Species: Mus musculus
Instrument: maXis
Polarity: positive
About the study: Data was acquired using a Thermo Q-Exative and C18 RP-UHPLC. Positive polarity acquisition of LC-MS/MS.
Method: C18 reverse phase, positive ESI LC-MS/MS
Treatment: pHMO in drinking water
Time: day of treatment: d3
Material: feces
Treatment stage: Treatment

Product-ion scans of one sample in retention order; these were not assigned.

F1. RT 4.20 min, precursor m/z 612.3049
116.0715 [2%]
120.0804 [3%]
136.0788 [1%]
156.0755 [1%]
167.0735 [1%]
180.0986 [2%]
181.0867 [2%]
202.0793 [2%]
210.0750 [3%]
211.0781 [2%]
211.1432 [2%]
245.1305 [1%]
247.0920 [1%]
250.1261 [1%]
257.0966 [1%]
263.1347 [2%]
293.2194 [1%]
309.7652 [1%]
311.1801 [1%]
323.1606 [2%]
324.1689 [1%]
325.1474 [2%]
339.1718 [1%]
343.1438 [1%]
351.1592 [2%]
365.1470 [4%]
366.1508 [2%]
381.2041 [1%]
383.2026 [1%]
388.1072 [1%]
438.2789 [1%]
490.2330 [2%]
491.2451 [2%]
492.2358 [1%]
610.4124 [2%]
612.3058 [100%]

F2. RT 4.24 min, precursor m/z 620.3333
120.0797 [9%]
137.0591 [12%]
149.0594 [8%]
186.1064 [7%]
205.1331 [11%]
206.1182 [100%]
207.1205 [12%]
236.1286 [12%]
250.1443 [11%]
277.1906 [69%]
278.1938 [26%]
307.2004 [11%]
310.9427 [7%]
313.1738 [7%]
323.1598 [8%]
331.9550 [8%]
341.1715 [7%]
344.1741 [10%]
351.9638 [8%]
393.9705 [15%]
442.2720 [13%]
454.2701 [78%]
455.2732 [30%]
455.9890 [8%]
456.2695 [9%]
457.9814 [9%]
466.2299 [10%]
467.2345 [10%]
472.2805 [69%]
473.2868 [17%]
475.9888 [9%]
477.9906 [16%]
540.0046 [44%]
558.0161 [10%]
617.2424 [7%]
620.3321 [19%]

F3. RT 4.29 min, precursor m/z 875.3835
110.0682 [4%]
137.0596 [6%]
147.0433 [3%]
147.0795 [3%]
163.0797 [4%]
180.1006 [3%]
195.1139 [4%]
207.0649 [3%]
211.1402 [3%]
235.1001 [3%]
244.1353 [3%]
265.1505 [3%]
293.1514 [3%]
295.2239 [4%]
297.1608 [4%]
298.1129 [3%]
325.1109 [3%]
385.1359 [3%]
397.1607 [3%]
441.1927 [3%]
447.2690 [3%]
454.0540 [3%]
459.1983 [3%]
461.1825 [6%]
461.6911 [4%]
462.1664 [4%]
465.6664 [5%]
474.2551 [3%]
483.1508 [3%]
543.7084 [3%]
559.2914 [3%]
561.2206 [3%]
611.2012 [3%]
848.0418 [3%]
873.3668 [11%]
875.3865 [100%]

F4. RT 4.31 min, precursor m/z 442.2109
93.0694 [9%]
114.0940 [9%]
120.0804 [12%]
121.0640 [8%]
137.0597 [100%]
138.0655 [9%]
145.0298 [15%]
153.0533 [9%]
162.0550 [10%]
177.0581 [14%]
179.0727 [13%]
197.1324 [8%]
201.0557 [34%]
211.0767 [9%]
248.1681 [8%]
250.1433 [74%]
251.1473 [12%]
252.1486 [10%]
256.0611 [17%]
263.0723 [15%]
265.0868 [9%]
267.1708 [23%]
268.1884 [8%]
281.0923 [8%]
291.0685 [16%]
295.2001 [12%]
298.1090 [12%]
315.1682 [21%]
323.0912 [72%]
324.0924 [11%]
422.1598 [19%]
423.1578 [9%]
439.1889 [15%]
439.2698 [8%]
440.1766 [10%]
440.2960 [8%]

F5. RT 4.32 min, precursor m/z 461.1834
105.0692 [17%]
133.1004 [26%]
136.0607 [24%]
137.0611 [48%]
139.0612 [21%]
153.0970 [18%]
158.1012 [16%]
161.1303 [23%]
177.0514 [18%]
181.0928 [16%]
201.0526 [17%]
213.1659 [17%]
222.1375 [20%]
228.0441 [23%]
267.1718 [18%]
275.1001 [19%]
282.1024 [24%]
282.1332 [17%]
286.1792 [39%]
304.1911 [35%]
305.1175 [19%]
307.0835 [16%]
323.0953 [19%]
341.1282 [17%]
364.1368 [22%]
371.1420 [18%]
372.1454 [21%]
384.1541 [22%]
384.6503 [17%]
393.1564 [16%]
393.6571 [18%]
417.0916 [19%]
452.1855 [20%]
458.3014 [17%]
459.2817 [44%]
461.1841 [100%]

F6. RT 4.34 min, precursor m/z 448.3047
95.0854 [5%]
97.1023 [3%]
110.0699 [3%]
121.1027 [3%]
130.0837 [4%]
136.0624 [5%]
137.0453 [5%]
137.0606 [7%]
145.1031 [7%]
155.0836 [4%]
156.0786 [4%]
157.1037 [3%]
171.1184 [3%]
173.1317 [3%]
199.1463 [4%]
209.1294 [4%]
213.1613 [4%]
223.1365 [3%]
227.1802 [4%]
231.0462 [3%]
257.1890 [4%]
267.1447 [3%]
271.2098 [4%]
287.1619 [5%]
287.2103 [3%]
317.1905 [7%]
319.2405 [4%]
337.2529 [3%]
351.1870 [4%]
375.2354 [100%]
376.2376 [23%]
377.2386 [3%]
395.2948 [4%]
406.3042 [4%]
411.2823 [4%]
446.2630 [4%]

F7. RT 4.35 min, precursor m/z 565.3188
110.0716 [18%]
120.0806 [16%]
123.0458 [16%]
133.0269 [32%]
137.0612 [71%]
138.0626 [16%]
167.0698 [22%]
173.0960 [20%]
175.0369 [16%]
177.0520 [45%]
179.0714 [26%]
183.0636 [17%]
195.1161 [19%]
201.0511 [21%]
229.1554 [26%]
251.1241 [21%]
259.1141 [39%]
259.1684 [15%]
261.1219 [22%]
267.0889 [15%]
267.1695 [20%]
275.0925 [17%]
309.1952 [19%]
311.1813 [31%]
327.1317 [25%]
337.1052 [15%]
379.2451 [19%]
406.1376 [16%]
470.2861 [60%]
471.2925 [24%]
493.2990 [68%]
494.3009 [16%]
545.3029 [25%]
545.3405 [24%]
563.3556 [76%]
565.3217 [100%]

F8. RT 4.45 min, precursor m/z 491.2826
116.0676 [2%]
119.0881 [2%]
120.0841 [3%]
130.0875 [2%]
145.0637 [2%]
151.0735 [2%]
171.1167 [3%]
175.0449 [2%]
183.1868 [3%]
185.0935 [3%]
199.1431 [2%]
229.1591 [2%]
232.1050 [2%]
297.1559 [2%]
313.2042 [2%]
317.1533 [2%]
333.1669 [5%]
351.1843 [3%]
352.1929 [2%]
361.2208 [3%]
369.1925 [4%]
374.2267 [2%]
377.1519 [2%]
411.2172 [2%]
419.2619 [83%]
420.2660 [21%]
421.2695 [6%]
433.2764 [5%]
434.2856 [2%]
435.2800 [2%]
447.2714 [3%]
447.3185 [2%]
475.3214 [2%]
489.2356 [2%]
489.3124 [3%]
491.2824 [100%]

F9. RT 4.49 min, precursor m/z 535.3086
120.0829 [3%]
128.0697 [6%]
130.0851 [2%]
142.9392 [5%]
144.9330 [3%]
146.9445 [2%]
159.0750 [2%]
162.0587 [2%]
171.1159 [2%]
175.1143 [3%]
177.0514 [3%]
180.1059 [2%]
189.1253 [2%]
193.1270 [2%]
207.0726 [2%]
213.1206 [2%]
225.1079 [2%]
229.1494 [2%]
257.1512 [2%]
293.2063 [2%]
371.2610 [3%]
372.2549 [2%]
405.2483 [3%]
411.2496 [4%]
412.2540 [4%]
445.2274 [2%]
451.3199 [2%]
453.2887 [2%]
463.2871 [58%]
464.2916 [14%]
465.2957 [3%]
532.2028 [7%]
532.3796 [2%]
533.2047 [5%]
533.3778 [5%]
535.3080 [100%]

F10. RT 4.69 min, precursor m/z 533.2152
86.0969 [4%]
120.0829 [7%]
142.9390 [100%]
144.9331 [14%]
145.0285 [4%]
159.1168 [4%]
162.0543 [4%]
166.0842 [5%]
169.1312 [11%]
173.1292 [4%]
184.1361 [4%]
210.1476 [4%]
212.1727 [3%]
228.1613 [8%]
231.1131 [4%]
240.1923 [5%]
241.2007 [4%]
243.0927 [4%]
279.1713 [5%]
290.1327 [3%]
295.2361 [3%]
297.2205 [8%]
333.2281 [4%]
341.2410 [14%]
349.1612 [3%]
355.2594 [7%]
356.2645 [4%]
413.2677 [18%]
414.2705 [8%]
415.2425 [4%]
415.3239 [4%]
417.2370 [7%]
513.3077 [4%]
531.3346 [8%]
531.3553 [8%]
533.2148 [20%]

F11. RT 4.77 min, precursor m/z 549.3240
119.0811 [2%]
125.0593 [2%]
137.0595 [2%]
158.9171 [2%]
159.1173 [2%]
167.0659 [2%]
171.1171 [2%]
177.0560 [2%]
184.0745 [2%]
255.1707 [2%]
277.2173 [2%]
303.1814 [2%]
319.2361 [2%]
333.1795 [2%]
339.2660 [2%]
344.1741 [2%]
355.2639 [4%]
363.2561 [2%]
369.1965 [2%]
381.3136 [3%]
395.2365 [2%]
399.3238 [3%]
411.2202 [2%]
419.2561 [2%]
443.2572 [2%]
475.1958 [2%]
477.3024 [53%]
478.3031 [11%]
479.3128 [4%]
529.2059 [2%]
529.3155 [2%]
529.3499 [2%]
531.3032 [2%]
547.2261 [2%]
547.3577 [10%]
549.3255 [100%]

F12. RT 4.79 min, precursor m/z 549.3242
116.0681 [2%]
137.0580 [3%]
145.1055 [1%]
147.1196 [2%]
157.0680 [2%]
167.0735 [2%]
177.0541 [3%]
226.1815 [2%]
245.1103 [2%]
258.1966 [2%]
328.0602 [1%]
341.1248 [2%]
355.2666 [5%]
356.2653 [2%]
369.1869 [2%]
391.2135 [2%]
393.2743 [2%]
412.2185 [2%]
417.3299 [2%]
429.2900 [2%]
430.2904 [2%]
455.3097 [2%]
477.3032 [42%]
477.3704 [2%]
477.3999 [2%]
478.3040 [11%]
479.3035 [2%]
491.3192 [2%]
493.2039 [2%]
528.1975 [2%]
529.2226 [2%]
529.3410 [2%]
530.3505 [2%]
533.2687 [2%]
547.3607 [13%]
549.3238 [100%]

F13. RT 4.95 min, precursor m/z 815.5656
135.1226 [4%]
159.1165 [10%]
193.1232 [4%]
243.1374 [9%]
245.1535 [6%]
253.1575 [8%]
271.1711 [13%]
272.1754 [5%]
285.1895 [6%]
297.1838 [6%]
307.2385 [7%]
317.2294 [7%]
335.2375 [30%]
336.2382 [9%]
337.2509 [11%]
338.2571 [7%]
343.2608 [5%]
353.2481 [100%]
354.2509 [34%]
355.2628 [75%]
356.2664 [17%]
365.3101 [4%]
369.2423 [6%]
370.2509 [5%]
371.2579 [55%]
372.2601 [21%]
373.2726 [42%]
374.2752 [12%]
375.2768 [5%]
387.2509 [5%]
389.2694 [39%]
390.2727 [13%]
391.2756 [6%]
405.3051 [5%]
407.2796 [19%]
408.2812 [8%]

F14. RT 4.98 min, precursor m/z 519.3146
130.0650 [2%]
144.0820 [2%]
171.0916 [2%]
197.1105 [3%]
197.1266 [3%]
200.1448 [2%]
215.1189 [4%]
227.1550 [2%]
328.2018 [4%]
447.2938 [72%]
448.2963 [16%]
449.2983 [3%]
519.3144 [100%]

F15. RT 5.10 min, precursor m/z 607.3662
110.0724 [2%]
119.0565 [3%]
150.0928 [3%]
166.0850 [2%]
200.1149 [2%]
221.1504 [2%]
229.1339 [3%]
233.1641 [2%]
257.1927 [2%]
271.1417 [2%]
274.1320 [2%]
289.1553 [7%]
290.1530 [2%]
303.1765 [2%]
353.2411 [2%]
355.2665 [3%]
413.2642 [3%]
414.2686 [2%]
429.2725 [2%]
431.2743 [3%]
477.3026 [2%]
480.2396 [3%]
485.2530 [2%]
487.2699 [4%]
488.2757 [2%]
535.3436 [28%]
536.3497 [5%]
537.3502 [3%]
546.3539 [2%]
567.2221 [4%]
568.2321 [2%]
587.3896 [2%]
605.2914 [2%]
605.3472 [2%]
605.3806 [2%]
607.3663 [100%]

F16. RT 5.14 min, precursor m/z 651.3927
108.0482 [2%]
161.1342 [3%]
162.1309 [2%]
167.0718 [3%]
173.1327 [2%]
205.0477 [2%]
249.1523 [2%]
291.1951 [3%]
333.2059 [3%]
337.2368 [5%]
355.2659 [2%]
357.2754 [2%]
413.2472 [2%]
413.3055 [3%]
429.2531 [2%]
431.2524 [2%]
439.7573 [2%]
451.2514 [2%]
469.2581 [4%]
470.2686 [4%]
487.2688 [13%]
488.2767 [6%]
490.2915 [3%]
493.1813 [3%]
511.2042 [4%]
567.2282 [11%]
568.2377 [6%]
569.2287 [4%]
579.3686 [16%]
580.3779 [6%]
580.4526 [2%]
581.3650 [3%]
585.2388 [11%]
586.2471 [5%]
649.3923 [2%]
651.3922 [100%]

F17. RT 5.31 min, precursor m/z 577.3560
116.0710 [2%]
120.0791 [3%]
142.9397 [2%]
158.0955 [1%]
176.1072 [3%]
245.1659 [2%]
263.1399 [2%]
289.1905 [8%]
290.1947 [2%]
317.1844 [4%]
323.1743 [1%]
447.2929 [1%]
455.3090 [2%]
505.3351 [50%]
506.3379 [12%]
507.3409 [3%]
508.3510 [1%]
575.2545 [1%]
577.3560 [100%]

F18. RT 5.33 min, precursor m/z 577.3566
142.9383 [2%]
289.1931 [2%]
505.3363 [52%]
506.3394 [12%]
507.3390 [3%]
577.3573 [100%]

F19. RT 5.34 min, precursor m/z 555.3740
103.0746 [20%]
109.1018 [10%]
120.0805 [24%]
131.0701 [37%]
132.0755 [7%]
135.0824 [6%]
143.1094 [7%]
165.0229 [7%]
166.0885 [10%]
169.1357 [8%]
177.0575 [6%]
184.0719 [6%]
213.1597 [5%]
219.1588 [7%]
226.0755 [6%]
247.0952 [7%]
277.0908 [18%]
278.0959 [10%]
285.0692 [8%]
298.2170 [7%]
319.2404 [7%]
335.1884 [6%]
355.2676 [7%]
358.2747 [6%]
362.2195 [6%]
390.1256 [6%]
437.2946 [6%]
455.3121 [100%]
456.3194 [49%]
457.3222 [12%]
458.3182 [6%]
499.2929 [7%]
511.3341 [6%]
521.2546 [6%]
523.3533 [6%]
536.2427 [8%]

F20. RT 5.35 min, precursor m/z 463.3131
98.1010 [4%]
107.0834 [5%]
119.0869 [5%]
129.0899 [6%]
137.0565 [5%]
147.1183 [9%]
149.1352 [6%]
152.1125 [4%]
159.1170 [9%]
160.1174 [6%]
163.1172 [5%]
171.1101 [5%]
172.1141 [5%]
175.1451 [4%]
191.1815 [6%]
211.1548 [5%]
215.1794 [5%]
233.1573 [8%]
253.1947 [6%]
255.0214 [4%]
257.2215 [4%]
259.0901 [5%]
266.1516 [4%]
271.1597 [5%]
303.1290 [7%]
329.1273 [5%]
335.1595 [4%]
343.1613 [7%]
355.2589 [6%]
445.3008 [9%]
446.3686 [5%]
447.2741 [5%]
447.3831 [8%]
460.2949 [5%]
461.2952 [10%]
463.3146 [100%]

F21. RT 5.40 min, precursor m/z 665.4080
123.0789 [2%]
126.0520 [2%]
145.1140 [2%]
187.1456 [4%]
213.1613 [2%]
226.1759 [2%]
277.2148 [3%]
280.2299 [3%]
293.2176 [2%]
335.2184 [2%]
351.1837 [3%]
355.2588 [3%]
361.2235 [2%]
367.2546 [3%]
373.2732 [2%]
413.1670 [2%]
432.2736 [2%]
453.2612 [2%]
471.2787 [6%]
489.2913 [4%]
490.2912 [2%]
527.1904 [2%]
569.2476 [5%]
570.2462 [2%]
582.2825 [3%]
587.2573 [2%]
588.2460 [2%]
593.3864 [11%]
594.3893 [5%]
595.3827 [2%]
599.1833 [2%]
607.3691 [2%]
662.3978 [2%]
663.3893 [2%]
663.4205 [3%]
665.4087 [100%]

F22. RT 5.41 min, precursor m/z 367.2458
85.0620 [6%]
91.0532 [5%]
95.0629 [5%]
95.0862 [6%]
108.9613 [5%]
109.0631 [6%]
119.0846 [6%]
122.0686 [5%]
133.1017 [6%]
149.1019 [5%]
152.0634 [8%]
159.1176 [6%]
162.0980 [5%]
174.0651 [5%]
179.1399 [6%]
180.0830 [5%]
189.0488 [5%]
190.0891 [6%]
203.0616 [7%]
203.0864 [5%]
208.8615 [5%]
214.9850 [5%]
228.0521 [6%]
243.0648 [5%]
251.7888 [5%]
257.0460 [5%]
257.1320 [6%]
275.1316 [5%]
280.0700 [5%]
282.0229 [9%]
289.1136 [5%]
334.3112 [6%]
339.0390 [5%]
341.1580 [6%]
365.2268 [7%]
367.2454 [100%]

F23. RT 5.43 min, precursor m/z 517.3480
95.0862 [5%]
105.0698 [5%]
145.0986 [4%]
149.0978 [5%]
149.1325 [5%]
155.1075 [4%]
157.0946 [4%]
195.1003 [5%]
227.1782 [4%]
229.0832 [4%]
251.1803 [5%]
255.1785 [4%]
281.1538 [5%]
313.2108 [5%]
413.2367 [11%]
429.1936 [4%]
429.2313 [11%]
430.2346 [6%]
431.2448 [7%]
432.2474 [7%]
433.2622 [4%]
447.2383 [13%]
448.2428 [6%]
449.2584 [21%]
450.2576 [6%]
453.2943 [4%]
454.2502 [4%]
465.2526 [58%]
466.2547 [19%]
467.2662 [17%]
469.2543 [4%]
499.3446 [6%]
501.3535 [7%]
514.3616 [4%]
515.3336 [48%]
517.3481 [100%]

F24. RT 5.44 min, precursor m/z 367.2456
91.0531 [3%]
95.0842 [4%]
105.0685 [3%]
110.0973 [3%]
117.0712 [4%]
119.0871 [6%]
121.0987 [3%]
129.0715 [3%]
134.1158 [3%]
136.9276 [4%]
143.0426 [4%]
155.0984 [3%]
161.1350 [4%]
163.0726 [5%]
164.1214 [4%]
165.0727 [3%]
168.1338 [3%]
173.1325 [4%]
181.0751 [3%]
185.1358 [4%]
191.1729 [3%]
206.1181 [3%]
210.1447 [3%]
222.0905 [3%]
224.1245 [4%]
229.0760 [4%]
235.1464 [3%]
249.0925 [3%]
250.0881 [3%]
295.1375 [3%]
319.2232 [4%]
334.3111 [6%]
349.3244 [4%]
351.3319 [4%]
365.2309 [4%]
367.2454 [100%]

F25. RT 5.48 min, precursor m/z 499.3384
105.0713 [6%]
106.0653 [6%]
128.0697 [6%]
133.1027 [12%]
145.1004 [12%]
149.0941 [17%]
150.0983 [6%]
151.1014 [7%]
171.1165 [9%]
175.1104 [12%]
177.0183 [7%]
189.1603 [6%]
191.1042 [8%]
197.0828 [8%]
207.1108 [7%]
240.9864 [6%]
264.0990 [7%]
289.0940 [7%]
293.2119 [10%]
323.1136 [6%]
333.1496 [6%]
333.2403 [6%]
347.1857 [7%]
351.2513 [11%]
365.1966 [6%]
406.2535 [6%]
431.2582 [7%]
443.1864 [6%]
453.2568 [10%]
457.1258 [7%]
468.2653 [8%]
479.2632 [7%]
481.2973 [6%]
496.3198 [7%]
497.3154 [13%]
499.3376 [100%]

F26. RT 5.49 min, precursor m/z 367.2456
78.0423 [19%]
95.0873 [14%]
107.0864 [24%]
113.9626 [15%]
119.0843 [24%]
133.1012 [22%]
142.0839 [15%]
145.1015 [15%]
147.1168 [28%]
149.0970 [26%]
162.1106 [17%]
172.0723 [15%]
185.0587 [17%]
185.1406 [21%]
186.0943 [15%]
188.1533 [15%]
191.1346 [15%]
193.9482 [15%]
204.0997 [15%]
211.0634 [15%]
251.0701 [19%]
253.1059 [15%]
256.1098 [15%]
261.1257 [17%]
264.0119 [21%]
272.0702 [16%]
274.1498 [16%]
278.2166 [15%]
291.9030 [16%]
311.0609 [15%]
348.2880 [39%]
349.2893 [15%]
365.2293 [39%]
365.2639 [45%]
365.3139 [37%]
367.2461 [100%]

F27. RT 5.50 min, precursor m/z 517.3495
135.1182 [5%]
136.0776 [5%]
162.1410 [4%]
168.1030 [4%]
177.0593 [5%]
196.0580 [4%]
205.1193 [4%]
246.0023 [4%]
279.1605 [4%]
282.0281 [5%]
355.2592 [5%]
392.1135 [19%]
395.3309 [4%]
413.2342 [13%]
414.2403 [5%]
429.2287 [14%]
430.2312 [6%]
431.2478 [29%]
432.2473 [13%]
447.2444 [9%]
448.2491 [8%]
449.2579 [25%]
450.2612 [9%]
457.2747 [4%]
465.2503 [39%]
466.2556 [13%]
467.2688 [25%]
468.2705 [4%]
470.2349 [5%]
495.2614 [8%]
499.3219 [5%]
501.2222 [4%]
501.3573 [10%]
514.3208 [5%]
515.3303 [37%]
517.3480 [100%]

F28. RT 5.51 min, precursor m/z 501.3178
107.0485 [23%]
108.0544 [15%]
149.1329 [11%]
158.0953 [11%]
165.0184 [12%]
169.1011 [11%]
171.1151 [11%]
177.0180 [37%]
177.0758 [11%]
191.0349 [10%]
195.0280 [14%]
213.0916 [11%]
225.1085 [13%]
247.1680 [11%]
271.0565 [29%]
272.0722 [13%]
277.2162 [13%]
287.2058 [11%]
289.1854 [12%]
295.0626 [12%]
301.0665 [12%]
313.0618 [18%]
314.0789 [11%]
331.1479 [13%]
334.2453 [11%]
395.1129 [14%]
397.2515 [11%]
398.2583 [20%]
407.1089 [30%]
431.2789 [14%]
439.2712 [11%]
449.3097 [13%]
483.3160 [10%]
485.2449 [11%]
499.3353 [57%]
501.3181 [100%]

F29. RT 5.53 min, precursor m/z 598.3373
79.9239 [3%]
105.0689 [6%]
106.0675 [3%]
107.0848 [6%]
131.0920 [4%]
143.0880 [3%]
146.0608 [26%]
147.0603 [4%]
147.1157 [4%]
149.1327 [4%]
161.1368 [5%]
162.0554 [100%]
163.0583 [11%]
164.0565 [5%]
180.1004 [4%]
188.0730 [4%]
190.0501 [51%]
208.0605 [59%]
209.0638 [8%]
210.0679 [6%]
214.1721 [3%]
228.1066 [4%]
235.1711 [5%]
261.2141 [5%]
275.1564 [5%]
278.2015 [3%]
283.0924 [4%]
285.1834 [4%]
337.2512 [10%]
341.1902 [4%]
355.2603 [8%]
413.2722 [5%]
496.3561 [3%]
557.2589 [6%]
595.3698 [3%]
596.3311 [5%]

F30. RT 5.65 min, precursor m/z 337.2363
93.0702 [4%]
105.0665 [4%]
107.0865 [7%]
109.0506 [3%]
109.1004 [5%]
112.9926 [3%]
121.1031 [3%]
122.0992 [3%]
124.1175 [4%]
131.0834 [6%]
145.1011 [3%]
148.0163 [3%]
149.1002 [3%]
157.0804 [3%]
161.0972 [3%]
171.0469 [3%]
177.0228 [4%]
180.1310 [4%]
193.0515 [5%]
195.0682 [5%]
213.0797 [7%]
215.1358 [3%]
231.2093 [3%]
233.0993 [6%]
256.0524 [4%]
260.1339 [3%]
260.3103 [4%]
264.0211 [3%]
268.9379 [3%]
282.0308 [4%]
283.0611 [3%]
330.1988 [3%]
335.1153 [5%]
335.1786 [4%]
335.2191 [10%]
337.2336 [100%]

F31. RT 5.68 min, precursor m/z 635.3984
86.0956 [1%]
337.2346 [1%]
443.2619 [1%]
505.3320 [1%]
563.3770 [29%]
564.3785 [9%]
565.3837 [2%]
635.3987 [100%]

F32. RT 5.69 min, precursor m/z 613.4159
81.0672 [16%]
103.0731 [19%]
120.0798 [15%]
131.0009 [16%]
131.0711 [100%]
132.0954 [16%]
145.0990 [16%]
154.0590 [15%]
159.1198 [15%]
162.0565 [22%]
173.1353 [23%]
187.1540 [15%]
205.1320 [16%]
225.1438 [15%]
227.9864 [15%]
242.0215 [15%]
285.2538 [16%]
345.1832 [15%]
350.0646 [15%]
352.1611 [22%]
354.3063 [15%]
373.2744 [15%]
381.7136 [15%]
391.1328 [15%]
397.3044 [15%]
401.7507 [15%]
413.2680 [42%]
414.2690 [25%]
431.2653 [16%]
445.2024 [16%]
453.2481 [17%]
461.2497 [16%]
579.3597 [15%]
610.3967 [20%]
611.3253 [28%]
611.4028 [31%]

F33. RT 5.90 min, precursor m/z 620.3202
230.0433 [100%]
231.0474 [11%]
413.2679 [25%]
414.2681 [5%]
415.9820 [2%]
475.9969 [2%]
477.9902 [3%]
540.0039 [9%]
558.0179 [2%]
620.3191 [50%]

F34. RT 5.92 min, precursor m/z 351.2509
85.0639 [11%]
101.0547 [12%]
107.0876 [20%]
116.0626 [13%]
119.0840 [11%]
127.0965 [13%]
131.0870 [13%]
135.1142 [20%]
149.1311 [18%]
153.1292 [13%]
158.1063 [13%]
159.1145 [36%]
161.1333 [18%]
186.0260 [20%]
199.1499 [16%]
200.0016 [13%]
202.0166 [18%]
204.0409 [13%]
218.0159 [14%]
220.0254 [37%]
224.1161 [12%]
230.0141 [70%]
231.0180 [18%]
238.0413 [34%]
240.0526 [19%]
248.0236 [50%]
249.0253 [13%]
250.0247 [17%]
266.0347 [72%]
284.0386 [14%]
294.2425 [14%]
297.1880 [14%]
298.0385 [12%]
337.2444 [13%]
349.2813 [20%]
351.2522 [100%]

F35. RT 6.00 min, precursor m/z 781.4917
133.0385 [3%]
135.1204 [3%]
151.0747 [3%]
157.0158 [3%]
161.0923 [3%]
161.1251 [3%]
168.9470 [3%]
203.1792 [4%]
217.0889 [3%]
247.1733 [3%]
262.0937 [3%]
267.1741 [4%]
269.1273 [3%]
311.1628 [3%]
335.2189 [4%]
350.6563 [3%]
357.2763 [8%]
360.3263 [3%]
368.2448 [4%]
371.2548 [6%]
373.2760 [4%]
394.1214 [3%]
412.1856 [3%]
437.1913 [5%]
445.3008 [3%]
463.2886 [3%]
469.2389 [3%]
471.2383 [3%]
482.1803 [3%]
518.5309 [3%]
552.6683 [4%]
665.4145 [3%]
668.8650 [3%]
690.3245 [3%]
709.4818 [3%]
781.4931 [100%]

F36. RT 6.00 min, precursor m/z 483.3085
93.0731 [5%]
145.1044 [6%]
149.0937 [11%]
149.1360 [6%]
159.1202 [9%]
162.0618 [5%]
173.1322 [5%]
175.1475 [5%]
209.1158 [5%]
213.1614 [5%]
219.1087 [5%]
244.1059 [6%]
251.1647 [5%]
256.1163 [5%]
257.1874 [5%]
268.0782 [6%]
277.1778 [5%]
281.1099 [5%]
285.1431 [5%]
287.1237 [6%]
317.1743 [6%]
333.2404 [10%]
334.2440 [7%]
335.1870 [6%]
337.2713 [5%]
357.2748 [6%]
381.1988 [6%]
425.2552 [5%]
437.2628 [12%]
443.3048 [5%]
445.1602 [7%]
445.2923 [9%]
449.2571 [7%]
467.3100 [5%]
481.2955 [17%]
483.3069 [100%]

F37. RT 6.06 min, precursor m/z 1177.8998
339.2715 [6%]
340.2759 [2%]
357.2835 [100%]
358.2867 [24%]
359.2881 [3%]
375.2936 [16%]
376.2965 [5%]
785.5989 [8%]
786.6032 [4%]

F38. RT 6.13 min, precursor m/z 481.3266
79.0571 [5%]
91.0522 [5%]
131.0827 [6%]
149.0985 [14%]
155.0810 [5%]
155.1330 [5%]
166.1394 [5%]
191.1025 [7%]
198.1341 [6%]
211.1306 [11%]
241.1900 [6%]
297.0743 [6%]
306.2780 [100%]
306.3295 [6%]
307.2834 [32%]
313.2191 [5%]
319.2231 [5%]
331.2240 [6%]
333.2399 [7%]
341.2138 [8%]
357.2800 [7%]
385.1658 [5%]
397.2654 [10%]
415.2581 [5%]
422.7577 [8%]
431.2403 [5%]
431.7700 [7%]
433.2671 [6%]
437.2619 [26%]
438.2666 [7%]
443.2757 [22%]
443.7429 [5%]
450.2601 [9%]
464.3024 [8%]
479.3217 [8%]
481.3277 [63%]

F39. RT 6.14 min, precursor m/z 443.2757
99.0856 [13%]
107.0856 [29%]
117.0743 [17%]
119.0897 [18%]
135.0819 [17%]
143.0815 [13%]
145.1008 [23%]
147.1148 [25%]
149.0972 [24%]
149.1319 [15%]
160.1186 [15%]
161.1320 [16%]
173.1320 [21%]
175.1481 [15%]
199.1470 [16%]
203.0726 [18%]
211.1510 [16%]
215.1762 [12%]
223.1472 [14%]
239.0890 [13%]
261.1897 [14%]
262.2542 [15%]
281.1319 [13%]
323.1527 [12%]
351.1174 [13%]
355.2194 [13%]
367.2635 [14%]
373.2299 [16%]
396.2227 [13%]
404.2860 [14%]
429.2395 [17%]
440.3482 [13%]
441.2199 [13%]
441.3024 [14%]
441.3453 [13%]
443.2798 [100%]

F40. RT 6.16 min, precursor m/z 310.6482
105.0695 [22%]
109.0995 [11%]
119.0855 [23%]
121.1029 [14%]
123.0431 [10%]
133.1023 [12%]
143.0848 [10%]
145.1008 [17%]
157.1034 [16%]
169.0994 [12%]
171.1160 [15%]
172.1252 [16%]
173.1318 [13%]
184.0081 [63%]
185.1348 [16%]
186.0224 [40%]
199.1461 [12%]
202.0176 [67%]
203.0150 [17%]
204.0359 [22%]
213.1617 [19%]
218.0115 [12%]
220.0292 [53%]
222.0429 [25%]
230.0134 [96%]
231.0101 [17%]
236.0217 [15%]
238.0405 [43%]
239.1807 [10%]
240.0567 [13%]
247.1698 [11%]
247.9338 [12%]
248.0240 [72%]
249.0303 [16%]
254.2005 [19%]
266.0335 [100%]
